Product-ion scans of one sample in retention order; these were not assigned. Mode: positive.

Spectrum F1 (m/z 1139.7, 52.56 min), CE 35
1121.6	39
1111.7	3
1081.6	100
1053.6	2
1010.6	4

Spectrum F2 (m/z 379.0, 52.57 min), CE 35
311.0	100
310.1	37

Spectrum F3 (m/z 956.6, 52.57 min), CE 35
940.0	22
938.3	31
909.5	37
897.0	48
893.3	23
872.0	22
853.6	21
825.8	25
777.0	57
715.7	30
685.1	91
669.2	37
647.4	27
643.2	35
615.6	100
611.3	38
610.4	27
597.3	44
595.5	48
553.9	40
486.6	24
461.2	30
446.8	23
431.1	30
429.2	30
395.3	32
356.2	21
281.0	29

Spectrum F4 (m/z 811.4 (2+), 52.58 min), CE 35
1223.6	3
1222.5	5
1221.5	5
1166.6	4
1165.6	13
1164.6	15
1066.5	6
1065.5	7
995.5	4
994.4	4
801.8	3
793.9	5
793.2	6
789.0	6
788.1	16
737.5	27
736.7	100
728.4	4
727.7	5
723.4	3
722.7	13
681.7	2
680.5	42
679.8	20
666.9	3
666.2	13
456.2	2
308.3	3

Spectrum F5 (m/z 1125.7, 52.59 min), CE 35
1107.7	24
1106.6	23
1097.7	3
1096.6	3
1067.6	89
1066.6	100
1039.7	2
1038.9	4
996.7	5
995.6	7
864.6	2

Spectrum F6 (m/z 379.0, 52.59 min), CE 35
311.0	100
310.0	31

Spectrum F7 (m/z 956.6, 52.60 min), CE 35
939.6	15
938.7	27
920.8	15
898.2	39
866.6	34
851.4	15
840.9	16
829.9	22
800.4	14
788.3	16
783.6	14
743.8	14
685.1	14
682.9	58
669.2	28
641.5	20
629.2	16
615.6	100
611.0	40
610.2	21
597.2	15
595.4	32
535.2	19
519.4	15
504.6	18
465.6	16
447.2	27
373.0	29

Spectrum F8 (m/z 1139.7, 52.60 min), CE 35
1121.6	39
1111.7	3
1081.6	100
1053.6	3
1010.5	4

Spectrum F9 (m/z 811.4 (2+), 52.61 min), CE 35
1222.6	4
1221.6	5
1166.6	4
1165.6	11
1164.5	13
1066.5	4
1065.5	5
995.4	2
994.4	3
801.7	5
794.0	6
793.2	6
788.9	6
788.2	17
737.5	20
736.6	100
728.7	2
727.8	4
722.7	12
680.5	29
679.8	21
666.9	3
666.1	13
308.3	3

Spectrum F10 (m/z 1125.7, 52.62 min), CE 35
1107.7	25
1106.7	16
1097.7	4
1096.7	4
1067.6	100
1066.6	80
1039.7	3
1038.6	2
996.7	7
995.6	5
864.7	3

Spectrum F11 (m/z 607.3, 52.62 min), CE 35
579.3	2
575.2	6
548.4	14
547.3	100
395.3	12

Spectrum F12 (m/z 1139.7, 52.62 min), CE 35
1121.6	37
1111.6	3
1081.6	100
1053.7	3
1010.6	4

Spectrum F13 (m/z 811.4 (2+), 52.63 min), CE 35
1222.7	6
1221.6	6
1166.6	4
1165.7	12
1164.6	13
1066.5	4
1065.5	8
995.5	3
994.6	4
801.8	6
794.1	6
793.2	6
788.6	12
788.0	11
737.5	22
736.6	100
728.1	5
723.2	7
722.6	7
681.5	2
680.5	28
679.8	24
667.0	4
666.1	13
308.3	2

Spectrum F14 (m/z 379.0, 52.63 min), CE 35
311.0	100
310.0	32

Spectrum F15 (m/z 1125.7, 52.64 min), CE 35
1107.8	26
1106.7	25
1097.8	3
1096.6	4
1067.7	88
1066.7	100
1065.9	11
1039.6	4
1038.8	3
996.6	7
995.6	9
864.7	2

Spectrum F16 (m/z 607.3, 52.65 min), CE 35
579.3	3
575.3	8
548.4	21
547.3	100
473.3	2
395.2	8

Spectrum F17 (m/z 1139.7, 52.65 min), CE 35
1121.6	37
1111.7	3
1081.6	100
1053.6	3
1010.6	3

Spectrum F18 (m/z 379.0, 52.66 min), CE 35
310.9	100
310.0	31

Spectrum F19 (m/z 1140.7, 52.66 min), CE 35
1122.7	35
1121.8	37
1112.7	3
1111.6	3
1082.6	100
1081.7	88
1054.6	3
1011.7	4
1010.5	3

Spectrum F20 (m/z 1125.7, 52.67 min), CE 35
1107.7	14
1106.7	22
1096.7	3
1067.6	53
1066.6	100
1039.6	2
1038.7	3
996.7	4
995.6	6
864.5	2

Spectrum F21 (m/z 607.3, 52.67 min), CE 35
579.3	3
575.3	5
548.3	17
547.3	100
395.3	4

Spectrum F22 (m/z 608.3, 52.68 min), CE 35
579.3	3
576.3	2
575.3	6
549.3	3
548.3	38
547.3	100
395.3	4

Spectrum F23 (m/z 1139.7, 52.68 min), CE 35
1121.6	42
1111.6	2
1081.6	100
1081.0	8
1053.6	3
1010.6	4

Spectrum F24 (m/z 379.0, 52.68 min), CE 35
311.0	100
310.1	37

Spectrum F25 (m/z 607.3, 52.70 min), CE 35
579.3	3
575.2	7
548.4	17
547.3	100
395.2	5

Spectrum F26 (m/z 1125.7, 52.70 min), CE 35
1107.8	15
1106.6	22
1097.7	2
1096.6	4
1067.6	58
1066.6	100
1038.7	3
996.7	4
995.7	5
995.0	2

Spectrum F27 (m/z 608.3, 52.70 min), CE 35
579.3	3
576.3	3
575.2	7
549.4	4
548.3	42
547.3	100
395.2	5

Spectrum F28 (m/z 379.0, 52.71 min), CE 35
311.0	100
310.1	41

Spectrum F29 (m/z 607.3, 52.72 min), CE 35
579.4	2
575.3	5
548.3	19
547.3	100
473.3	2
395.3	2

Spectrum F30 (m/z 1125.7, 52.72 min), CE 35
1107.7	14
1106.6	26
1097.7	2
1096.6	4
1067.6	58
1066.7	100
1066.0	14
1039.7	2
1038.7	5
996.6	4
995.6	7
864.6	2

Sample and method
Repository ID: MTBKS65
